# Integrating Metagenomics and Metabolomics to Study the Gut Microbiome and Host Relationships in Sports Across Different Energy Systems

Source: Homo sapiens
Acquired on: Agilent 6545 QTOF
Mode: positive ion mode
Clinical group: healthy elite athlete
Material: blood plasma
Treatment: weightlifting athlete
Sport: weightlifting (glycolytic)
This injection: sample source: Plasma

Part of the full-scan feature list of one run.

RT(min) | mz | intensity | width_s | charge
0.54 | 588.813 | 4.4e4 | 4 | -
0.54 | 68.982 | 3.8e4 | 3 | -
0.54 | 67.998 | 2.7e4 | 3 | -
0.54 | 86.993 | 2.2e4 | 3 | -
0.54 | 58.998 | 1.7e4 | 3 | -
0.54 | 84.960 | 1.5e4 | 3 | -
0.54 | 71.952 | 1.2e4 | 3 | -
0.56 | 90.977 | 1.8e4 | 3 | -
0.56 | 158.964 | 1.7e4 | 4 | -
0.59 | 112.895 | 8.4e4 | 4 | -
0.59 | 114.893 | 3.8e4 | 4 | -
0.59 | 96.921 | 2.5e4 | 4 | -
0.59 | 140.068 | 1.8e4 | 3 | -
0.59 | 191.040 | 1.4e4 | 4 | -
0.59 | 80.948 | 9.9e3 | 4 | -
0.59 | 280.092 | 9.7e3 | 4 | -
0.61 | 104.107 | 4.3e4 | 4 | -
0.61 | 381.025 | 4.0e4 | 4 | -
0.61 | 403.008 | 3.3e4 | 4 | -
0.61 | 418.981 | 2.8e4 | 4 | -
0.61 | 203.053 | 1.8e4 | 4 | -
0.63 | 337.062 | 1.9e5 | 4 | 1
0.63 | 162.113 | 1.9e5 | 4 | -
0.63 | 118.086 | 1.4e5 | 4 | 1
0.63 | 359.044 | 8.6e4 | 4 | -
0.63 | 353.036 | 7.8e4 | 4 | 1
0.63 | 375.018 | 3.9e4 | 4 | -
0.63 | 651.135 | 3.3e4 | 3 | 1
0.63 | 103.039 | 2.3e4 | 4 | -
0.63 | 102.091 | 1.9e4 | 4 | 1
0.63 | 667.108 | 1.4e4 | 3 | -
0.64 | 315.081 | 8.2e5 | 5 | 1
0.64 | 204.123 | 1.2e5 | 4 | 1
0.64 | 629.153 | 6.1e4 | 4 | 1
0.64 | 144.102 | 4.5e4 | 4 | -
0.64 | 331.053 | 4.4e4 | 5 | 1
0.64 | 229.155 | 2.8e4 | 4 | 1
0.64 | 182.042 | 1.7e4 | 5 | -
0.64 | 645.125 | 1.6e4 | 4 | 1
0.64 | 257.074 | 1.2e4 | 6 | -
0.64 | 85.029 | 1.2e4 | 4 | -
0.64 | 169.035 | 1.1e4 | 4 | -
0.66 | 136.076 | 1.2e4 | 4 | -
0.66 | 974.153 | 1.1e4 | 5 | 1
0.68 | 160.061 | 1.1e6 | 11 | 1
0.68 | 132.066 | 6.2e5 | 10 | 1
0.68 | 293.099 | 5.6e5 | 10 | 1
0.68 | 114.055 | 2.5e5 | 10 | 1
0.68 | 247.093 | 9.3e4 | 10 | 1
0.68 | 86.060 | 4.5e4 | 10 | 1
0.68 | 102.055 | 3.2e4 | 11 | 1
0.68 | 952.172 | 2.3e4 | 6 | 1
0.68 | 74.060 | 1.6e4 | 9 | 1
0.68 | 660.081 | 1.4e4 | 6 | 1
0.68 | 101.047 | 1.3e4 | 10 | -
0.69 | 930.191 | 5.3e4 | 7 | 1
0.69 | 638.100 | 3.2e4 | 8 | 1
0.69 | 56.050 | 1.1e4 | 11 | -
0.71 | 317.056 | 1.4e4 | 17 | 1
0.79 | 169.036 | 9.2e4 | 4 | 1
0.79 | 204.124 | 9.0e4 | 4 | 1
0.79 | 346.010 | 2.4e4 | 15 | -
0.79 | 302.020 | 2.0e4 | 25 | 1
0.79 | 126.030 | 1.8e4 | 5 | -
0.79 | 152.009 | 1.8e4 | 4 | -
0.79 | 137.046 | 1.3e4 | 3 | -
0.79 | 144.102 | 1.3e4 | 4 | -
0.79 | 347.016 | 1.3e4 | 17 | 1
0.82 | 136.076 | 1.5e5 | 4 | 1
0.82 | 123.044 | 1.0e5 | 4 | 1
0.82 | 119.049 | 6.8e4 | 4 | 1
0.82 | 165.055 | 2.1e4 | 4 | 1
0.82 | 77.039 | 1.9e4 | 4 | -
0.82 | 147.044 | 1.8e4 | 5 | 1
0.82 | 121.065 | 1.1e4 | 5 | 1
0.82 | 182.081 | 9.7e3 | 4 | -
0.84 | 95.049 | 1.7e4 | 5 | 1
0.96 | 229.155 | 3.7e4 | 7 | -
0.99 | 218.139 | 1.8e4 | 6 | 1
1.35 | 100.076 | 7.5e4 | 6 | 1
1.37 | 118.065 | 9.7e3 | 8 | -
1.38 | 120.081 | 5.7e5 | 6 | 1
1.38 | 103.054 | 2.2e5 | 6 | 1
1.38 | 77.039 | 5.2e4 | 6 | 1
1.38 | 166.086 | 2.4e4 | 6 | 1
1.38 | 107.049 | 2.2e4 | 6 | 1
1.38 | 105.045 | 1.0e4 | 6 | -
1.38 | 95.049 | 1.0e4 | 5 | 1
1.38 | 119.073 | 9.5e3 | 6 | -
1.78 | 923.013 | 2.2e4 | 517 | -
2.11 | 922.010 | 1.0e5 | 557 | -
2.11 | 121.051 | 1.5e4 | 90 | -
2.34 | 181.072 | 9.7e3 | 5 | 1
2.41 | 78.997 | 1.2e4 | 329 | -
2.46 | 115.054 | 4.0e4 | 5 | 1
2.47 | 188.071 | 4.5e5 | 5 | 1
2.47 | 146.060 | 2.3e5 | 5 | 1
2.47 | 118.065 | 1.7e5 | 5 | 1
2.47 | 144.081 | 1.5e5 | 5 | 1
2.47 | 132.081 | 6.9e4 | 5 | 1
2.47 | 143.073 | 6.3e4 | 5 | -
2.47 | 205.097 | 5.5e4 | 5 | 1
2.47 | 170.060 | 5.5e4 | 5 | 1
2.47 | 159.092 | 5.4e4 | 5 | 1
2.47 | 117.057 | 4.0e4 | 5 | -
2.47 | 142.065 | 3.9e4 | 5 | -
2.47 | 130.065 | 3.6e4 | 6 | -
2.47 | 118.086 | 2.2e4 | 8 | 1
2.47 | 117.070 | 1.7e4 | 5 | -
2.47 | 160.076 | 1.2e4 | 7 | 1
2.74 | 99.948 | 1.3e4 | 406 | -
2.84 | 72.937 | 2.7e4 | 476 | -
2.95 | 188.071 | 4.3e4 | 4 | 1
2.95 | 146.060 | 1.6e4 | 4 | 1
3.17 | 195.088 | 2.2e4 | 4 | -
3.17 | 138.066 | 1.3e4 | 4 | -
3.23 | 105.034 | 1.4e4 | 5 | -
3.23 | 246.171 | 1.2e4 | 4 | 1
3.23 | 77.039 | 1.2e4 | 5 | -
3.33 | 130.050 | 1.2e4 | 4 | -
3.94 | 212.119 | 1.6e4 | 4 | -
4.47 | 260.186 | 1.5e4 | 4 | 1
4.50 | 453.343 | 1.1e4 | 4 | 1
4.60 | 304.212 | 3.2e4 | 4 | 1
4.73 | 304.213 | 1.4e4 | 4 | 1
5.33 | 98.984 | 3.0e4 | 13 | -
5.46 | 286.202 | 2.0e4 | 4 | 1
5.53 | 585.272 | 2.1e4 | 4 | 1
6.30 | 363.217 | 5.2e4 | 4 | 1
6.30 | 310.202 | 1.3e4 | 4 | 1
6.35 | 288.217 | 9.0e4 | 4 | 1
6.37 | 332.243 | 2.6e4 | 4 | 1
6.98 | 271.206 | 1.4e4 | 5 | 1
7.26 | 314.233 | 5.6e4 | 4 | 1
7.51 | 314.233 | 2.5e4 | 4 | 1
7.52 | 181.086 | 1.2e4 | 4 | -
7.56 | 829.823 | 1.1e4 | 11 | -
7.56 | 737.623 | 9.6e3 | 8 | -
7.57 | 829.698 | 9.9e3 | 11 | 2
7.59 | 585.271 | 7.3e4 | 5 | 1
7.67 | 466.317 | 2.7e4 | 5 | 1
7.67 | 430.295 | 2.7e4 | 5 | 1
7.67 | 448.307 | 1.6e4 | 4 | 1
7.69 | 412.285 | 2.9e4 | 4 | 1
7.74 | 464.283 | 1.1e4 | 4 | 1
7.80 | 328.249 | 1.5e4 | 5 | 1
7.87 | 316.249 | 2.5e5 | 4 | 1
7.87 | 257.175 | 1.3e4 | 5 | 1
8.02 | 158.154 | 4.2e4 | 5 | 1
8.15 | 261.055 | 9.9e3 | 4 | 1
8.23 | 512.335 | 2.0e4 | 7 | 1
8.53 | 343.296 | 1.7e4 | 5 | 1
8.55 | 240.233 | 2.6e4 | 5 | 1
8.55 | 342.264 | 1.9e4 | 5 | 1
8.60 | 1093.433 | 1.0e4 | 8 | -
8.60 | 1093.182 | 1.0e4 | 8 | 1
8.61 | 1093.307 | 1.4e4 | 8 | -
8.63 | 288.290 | 7.5e4 | 4 | -
8.65 | 979.724 | 4.1e4 | 9 | 1
8.65 | 980.058 | 3.3e4 | 8 | -
8.65 | 979.613 | 3.2e4 | 8 | 3
8.65 | 979.500 | 1.9e4 | 6 | 3
8.65 | 980.392 | 1.2e4 | 7 | -
8.66 | 1086.180 | 6.7e4 | 9 | -
8.66 | 1085.930 | 4.4e4 | 8 | 2
8.66 | 1086.556 | 3.3e4 | 9 | -
8.68 | 1086.055 | 5.6e4 | 9 | -
8.68 | 1085.804 | 2.9e4 | 7 | 2
8.68 | 965.495 | 2.1e4 | 10 | -
8.68 | 965.829 | 1.7e4 | 9 | -
8.68 | 965.383 | 1.4e4 | 9 | 3
8.68 | 965.271 | 1.0e4 | 7 | 3
8.68 | 1085.679 | 9.9e3 | 10 | -
8.68 | 1086.358 | 9.8e3 | 9 | 3
8.71 | 288.290 | 1.6e5 | 5 | 1
8.71 | 355.264 | 9.6e3 | 3 | -
8.71 | 1073.675 | 9.6e3 | 8 | -
8.73 | 1073.549 | 9.8e3 | 8 | -
8.74 | 342.264 | 1.7e4 | 4 | 1
8.81 | 149.024 | 7.8e4 | 6 | 1
8.81 | 1087.313 | 2.7e4 | 8 | 1
8.81 | 1087.187 | 2.4e4 | 8 | 1
8.81 | 1087.061 | 2.1e4 | 9 | 2
8.81 | 1087.687 | 1.4e4 | 9 | -
8.81 | 1086.936 | 1.4e4 | 10 | 2
8.81 | 121.029 | 1.2e4 | 4 | -
8.81 | 1087.813 | 9.8e3 | 9 | -
8.83 | 1087.690 | 1.4e4 | 10 | -
8.84 | 1071.305 | 1.5e4 | 9 | -
8.84 | 1071.180 | 1.5e4 | 9 | 1
8.86 | 1071.056 | 1.1e4 | 10 | 2
8.88 | 414.301 | 1.6e5 | 4 | 1
8.88 | 432.311 | 8.1e4 | 4 | 1
8.88 | 472.304 | 3.6e4 | 4 | 1
8.88 | 339.268 | 1.2e4 | 4 | 1
8.88 | 899.636 | 1.0e4 | 4 | -
8.88 | 488.278 | 1.0e4 | 4 | -
8.88 | 450.321 | 9.7e3 | 4 | -
8.89 | 342.265 | 2.1e4 | 4 | 1
8.94 | 288.291 | 8.6e5 | 4 | 1
8.94 | 106.086 | 2.0e4 | 4 | -
8.96 | 244.264 | 1.2e4 | 4 | 1
9.12 | 414.301 | 2.7e4 | 4 | 1
9.12 | 432.311 | 1.3e4 | 4 | 1
9.12 | 450.322 | 1.1e4 | 4 | 1
9.14 | 368.280 | 2.4e4 | 4 | 1
9.14 | 356.280 | 1.1e4 | 5 | 1
9.17 | 228.269 | 1.5e4 | 5 | 1
9.19 | 288.291 | 8.2e5 | 4 | 1
9.19 | 463.233 | 1.3e4 | 4 | 1
9.19 | 270.280 | 1.2e4 | 4 | 1
9.21 | 230.248 | 4.2e4 | 4 | 1
9.22 | 209.118 | 1.6e4 | 5 | 1
9.24 | 344.280 | 7.4e4 | 4 | 1
9.24 | 244.264 | 1.2e4 | 4 | -
9.26 | 286.144 | 4.0e4 | 4 | 1
9.27 | 332.317 | 1.3e4 | 4 | 1
9.29 | 98.984 | 4.8e4 | 6 | -
9.41 | 286.144 | 1.1e4 | 4 | 1
9.42 | 1087.317 | 1.5e4 | 8 | 1
9.42 | 1087.254 | 1.3e4 | 7 | 1
9.42 | 1023.179 | 9.9e3 | 5 | -
9.44 | 1087.190 | 1.6e4 | 8 | 1
9.44 | 1087.066 | 1.4e4 | 8 | -
9.44 | 1079.375 | 1.3e4 | 7 | 1
9.44 | 1079.311 | 1.2e4 | 9 | 1
9.44 | 1087.381 | 1.2e4 | 5 | 1
9.44 | 1079.061 | 1.2e4 | 7 | 1
9.45 | 1079.125 | 1.5e4 | 9 | 1
9.45 | 1079.188 | 1.4e4 | 8 | 1
9.45 | 1087.130 | 1.3e4 | 8 | 1
9.45 | 1079.249 | 1.3e4 | 9 | -
9.47 | 286.274 | 1.1e4 | 4 | -
9.54 | 286.144 | 1.0e4 | 5 | -
9.83 | 370.296 | 5.3e4 | 4 | 1
9.95 | 415.212 | 3.7e5 | 5 | 1
9.95 | 119.086 | 1.9e5 | 5 | 1
9.95 | 437.194 | 7.2e4 | 5 | 1
9.95 | 135.081 | 6.2e4 | 5 | 1
9.95 | 453.168 | 5.3e4 | 5 | 1
9.95 | 316.322 | 4.1e4 | 5 | -
9.95 | 468.309 | 3.7e4 | 4 | 1
9.95 | 281.139 | 3.6e4 | 5 | -
9.95 | 107.085 | 2.4e4 | 5 | 1
9.95 | 432.239 | 1.5e4 | 4 | 1
10.00 | 251.128 | 3.0e4 | 5 | 1
10.00 | 205.122 | 1.2e4 | 5 | 1
10.05 | 316.322 | 9.7e4 | 5 | 1
10.07 | 288.254 | 1.7e4 | 4 | 1
10.10 | 264.269 | 1.3e4 | 5 | 1
10.16 | 270.316 | 5.6e4 | 5 | 1
10.18 | 370.296 | 1.5e4 | 4 | 1
10.18 | 518.325 | 9.8e3 | 4 | 1
10.21 | 468.310 | 3.1e5 | 4 | 1
10.21 | 490.292 | 1.8e4 | 4 | 1
10.21 | 104.107 | 1.3e4 | 4 | -
10.25 | 542.325 | 1.4e4 | 5 | 1
10.26 | 316.322 | 5.1e5 | 5 | 1
10.30 | 357.279 | 9.7e3 | 5 | 1
10.40 | 518.325 | 7.8e4 | 4 | 1
10.40 | 494.325 | 3.9e4 | 5 | 1
10.40 | 184.073 | 1.0e4 | 4 | -
10.44 | 542.325 | 1.1e5 | 5 | 1
10.46 | 149.060 | 2.4e4 | 5 | 1
10.48 | 105.034 | 1.4e4 | 4 | 1
10.48 | 337.105 | 1.2e4 | 5 | 1
10.49 | 316.322 | 4.2e5 | 4 | 1
10.49 | 512.336 | 2.5e4 | 5 | 1
10.53 | 518.325 | 8.8e4 | 4 | 1
10.53 | 372.312 | 2.5e4 | 4 | 1
10.61 | 304.300 | 1.0e5 | 5 | 1
10.63 | 494.325 | 3.4e5 | 5 | 1
10.63 | 516.307 | 2.1e4 | 4 | 1
10.63 | 104.107 | 1.2e4 | 5 | -
10.64 | 184.074 | 1.0e4 | 4 | -
10.66 | 482.325 | 2.1e4 | 6 | 1
10.81 | 579.294 | 1.2e4 | 5 | 1
10.82 | 478.294 | 3.1e4 | 5 | 1
10.82 | 337.274 | 2.9e4 | 4 | 1
10.87 | 603.293 | 2.0e4 | 4 | 1
10.89 | 520.344 | 1.4e6 | 5 | 1
10.89 | 184.074 | 2.7e5 | 5 | 1
10.89 | 1039.674 | 1.6e5 | 3 | 1
10.89 | 558.296 | 3.3e4 | 5 | 1
10.89 | 1061.656 | 3.2e4 | 3 | 1
10.89 | 502.293 | 1.8e4 | 4 | 1
10.89 | 361.274 | 1.3e4 | 5 | 1
10.89 | 502.330 | 1.2e4 | 5 | 1
10.89 | 1050.657 | 1.0e4 | 3 | -
10.89 | 1092.585 | 9.6e3 | 4 | 1
10.91 | 542.323 | 1.1e5 | 5 | 1
10.91 | 125.000 | 2.6e4 | 5 | -
10.91 | 104.107 | 2.1e4 | 6 | 1
10.91 | 1001.658 | 1.2e4 | 3 | 1
10.91 | 619.258 | 1.2e4 | 5 | 1
10.91 | 562.309 | 1.0e4 | 5 | 1
10.92 | 482.325 | 2.1e5 | 5 | 1
10.92 | 504.307 | 1.4e4 | 5 | 1
10.94 | 568.341 | 8.0e4 | 4 | 1
10.94 | 545.390 | 1.2e4 | 7 | -
10.94 | 398.328 | 1.2e4 | 7 | 1
10.96 | 544.341 | 4.1e5 | 4 | 1
10.96 | 566.322 | 3.2e4 | 4 | 1
11.01 | 494.325 | 1.0e4 | 7 | -
11.06 | 500.275 | 1.2e4 | 7 | -
11.07 | 478.294 | 2.5e5 | 5 | 1
11.07 | 526.293 | 4.6e4 | 4 | 1
11.07 | 337.274 | 3.1e4 | 5 | 1
11.07 | 508.341 | 1.3e4 | 4 | -
11.09 | 502.294 | 1.3e5 | 4 | 1
11.09 | 361.274 | 1.0e4 | 4 | 1
11.10 | 542.323 | 1.1e5 | 9 | 1
11.10 | 558.296 | 3.0e4 | 9 | -
11.10 | 1021.626 | 2.0e4 | 3 | 1
11.12 | 568.341 | 2.8e5 | 4 | 1
11.12 | 1061.655 | 4.8e4 | 6 | 1
11.12 | 502.330 | 3.6e4 | 7 | 1
11.12 | 1066.129 | 2.4e4 | 4 | 2
11.12 | 806.966 | 1.8e4 | 4 | 2
11.12 | 1050.657 | 1.5e4 | 4 | 2
11.12 | 1092.585 | 1.4e4 | 6 | 1
11.12 | 547.299 | 1.4e4 | 5 | 2
11.12 | 791.987 | 1.3e4 | 5 | 2
11.12 | 806.463 | 1.1e4 | 4 | -
11.12 | 619.259 | 1.0e4 | 8 | 1
11.12 | 1077.630 | 1.0e4 | 4 | 2
11.14 | 521.347 | 1.4e6 | 6 | 1
11.14 | 1039.678 | 1.4e6 | 5 | 1
11.14 | 520.461 | 3.4e5 | 4 | -
11.14 | 184.074 | 1.2e5 | 6 | 1
11.14 | 104.107 | 7.9e4 | 7 | 1
11.14 | 125.000 | 1.3e4 | 6 | -
11.14 | 546.797 | 1.1e4 | 6 | -
11.14 | 258.111 | 9.7e3 | 5 | -
11.15 | 1063.674 | 5.9e5 | 4 | 1
11.15 | 1087.673 | 1.2e5 | 6 | 1
11.15 | 1078.631 | 2.5e4 | 4 | 2
11.17 | 544.343 | 1.3e6 | 5 | 1
11.17 | 1085.655 | 2.7e4 | 4 | 1
11.17 | 1063.158 | 1.3e4 | 5 | -
11.17 | 559.299 | 1.2e4 | 7 | -
11.19 | 566.323 | 4.8e4 | 5 | 1
11.19 | 582.296 | 1.5e4 | 5 | 1
11.27 | 448.343 | 9.7e3 | 5 | 1
11.29 | 424.343 | 7.1e4 | 4 | 1
11.29 | 570.356 | 1.7e4 | 4 | 1
11.34 | 298.348 | 1.6e5 | 5 | 1
11.34 | 508.341 | 5.4e4 | 6 | 1
11.35 | 542.323 | 1.3e4 | 5 | 1
11.37 | 496.344 | 1.5e6 | 6 | -
11.37 | 520.341 | 2.0e5 | 5 | -
11.39 | 497.345 | 8.4e5 | 4 | 1
11.39 | 184.074 | 4.3e5 | 4 | 1
11.39 | 991.676 | 3.8e5 | 4 | 1
11.39 | 518.323 | 1.2e5 | 5 | 1
11.39 | 1013.656 | 5.4e4 | 4 | 1
11.39 | 125.000 | 3.9e4 | 4 | -
11.39 | 534.297 | 3.2e4 | 5 | 1
11.39 | 104.107 | 2.4e4 | 6 | -
11.39 | 1002.658 | 2.2e4 | 4 | 2
11.39 | 478.330 | 1.9e4 | 5 | 1
11.39 | 498.388 | 1.6e4 | 6 | -
11.39 | 1044.586 | 1.4e4 | 4 | 1
11.39 | 98.984 | 1.4e4 | 5 | -
11.39 | 595.259 | 1.2e4 | 6 | -
11.39 | 755.986 | 1.0e4 | 4 | 2
11.45 | 546.356 | 1.3e5 | 4 | 1
11.45 | 568.338 | 1.0e4 | 4 | 1
11.47 | 118.086 | 1.0e4 | 29 | -
11.48 | 570.357 | 1.3e5 | 4 | 1
11.48 | 431.316 | 2.1e4 | 4 | 1
11.48 | 592.338 | 1.1e4 | 4 | 1
11.55 | 332.332 | 1.2e4 | 5 | 1
11.58 | 454.294 | 7.5e4 | 4 | 1
11.60 | 235.170 | 1.5e4 | 5 | -
11.60 | 504.309 | 1.2e4 | 5 | 1
11.65 | 1003.657 | 2.7e4 | 7 | 2
11.65 | 524.300 | 1.3e4 | 6 | 2
11.65 | 755.987 | 1.3e4 | 7 | 2
11.67 | 991.681 | 1.5e6 | 6 | 1
11.67 | 497.348 | 1.5e6 | 7 | 1
11.67 | 496.436 | 6.0e5 | 6 | -
11.67 | 496.458 | 4.2e5 | 5 | -
11.67 | 496.482 | 3.3e5 | 4 | -
11.67 | 184.074 | 1.8e5 | 6 | 1
11.67 | 104.107 | 1.0e5 | 7 | 1
11.67 | 498.390 | 5.0e4 | 6 | -
11.67 | 478.330 | 4.7e4 | 6 | 1
11.67 | 1018.130 | 2.7e4 | 6 | 2
11.67 | 770.966 | 1.7e4 | 6 | 2
11.67 | 523.300 | 1.6e4 | 6 | 2
11.67 | 125.000 | 1.6e4 | 5 | -
11.67 | 258.110 | 1.4e4 | 6 | -
11.67 | 522.797 | 1.2e4 | 6 | -
11.67 | 313.274 | 1.2e4 | 10 | 1
11.67 | 770.465 | 1.0e4 | 6 | -
11.67 | 515.314 | 9.9e3 | 6 | 2
11.68 | 546.357 | 3.9e5 | 5 | 1
11.68 | 1041.690 | 1.9e5 | 5 | 1
11.68 | 1029.630 | 1.1e4 | 7 | -
